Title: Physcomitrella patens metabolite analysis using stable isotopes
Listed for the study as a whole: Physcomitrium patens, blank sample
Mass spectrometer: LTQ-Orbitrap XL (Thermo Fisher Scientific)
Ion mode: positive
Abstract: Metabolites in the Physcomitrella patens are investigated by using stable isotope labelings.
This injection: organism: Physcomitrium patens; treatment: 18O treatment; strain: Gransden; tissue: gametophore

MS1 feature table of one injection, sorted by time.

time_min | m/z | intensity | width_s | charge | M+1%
42.23 | 822.485 | 2.2e4 | 17 | 1 | 44
42.36 | 601.414 | 1.2e5 | 13 | 1 | 44
42.36 | 605.423 | 6.6e4 | 13 | 1 | 39
42.36 | 385.379 | 2.7e4 | 13 | - | -
42.36 | 600.412 | 2.5e4 | 15 | - | -
42.40 | 402.394 | 2.7e4 | 13 | - | -
42.48 | 402.228 | 4.2e4 | 15 | 1 | 25
42.48 | 314.342 | 3.8e4 | 12 | 1 | 28
42.48 | 336.238 | 3.5e4 | 12 | 1 | 24
42.48 | 237.112 | 2.4e4 | 12 | - | -
42.48 | 357.170 | 2.3e4 | 10 | - | -
42.61 | 522.356 | 8.0e4 | 12 | 1 | 32
42.61 | 1128.681 | 5.2e4 | 59 | 3 | 143
42.61 | 483.250 | 3.8e4 | 131 | 2 | 59
42.65 | 1130.352 | 7.5e4 | 64 | - | -
42.65 | 1130.686 | 4.6e4 | 74 | - | -
42.69 | 223.064 | 1.5e5 | 82 | - | -
42.69 | 369.384 | 2.1e4 | 15 | - | -
42.77 | 1131.354 | 2.3e4 | 59 | - | -
42.77 | 382.316 | 2.1e4 | 23 | 1 | 22
42.82 | 1129.684 | 8.6e4 | 71 | - | -
42.82 | 1130.018 | 7.8e4 | 71 | 1 | 42
42.82 | 481.156 | 3.0e4 | 549 | - | -
42.82 | 341.251 | 2.8e4 | 370 | 1 | 28
42.82 | 1128.347 | 2.7e4 | 71 | - | -
42.98 | 170.096 | 4.9e4 | 14 | 1 | 11
43.06 | 213.149 | 3.6e4 | 14 | - | -
43.17 | 522.356 | 2.2e4 | 21 | 1 | 26
43.21 | 911.573 | 3.9e4 | 131 | 1 | 51
43.25 | 930.606 | 4.0e4 | 131 | - | -
43.25 | 345.282 | 2.6e4 | 573 | - | -
43.29 | 678.471 | 1.1e5 | 51 | 1 | 16
43.29 | 749.520 | 7.5e4 | 133 | - | -
43.29 | 354.285 | 5.1e4 | 13 | 1 | 19
43.34 | 679.467 | 9.2e4 | 46 | 1 | 37
43.34 | 610.372 | 8.5e4 | 13 | 1 | 23
43.42 | 465.128 | 5.1e4 | 549 | - | -
43.42 | 301.216 | 2.3e4 | 18 | - | -
43.46 | 223.064 | 7.0e4 | 28 | - | -
43.50 | 886.516 | 9.1e4 | 13 | 1 | 41
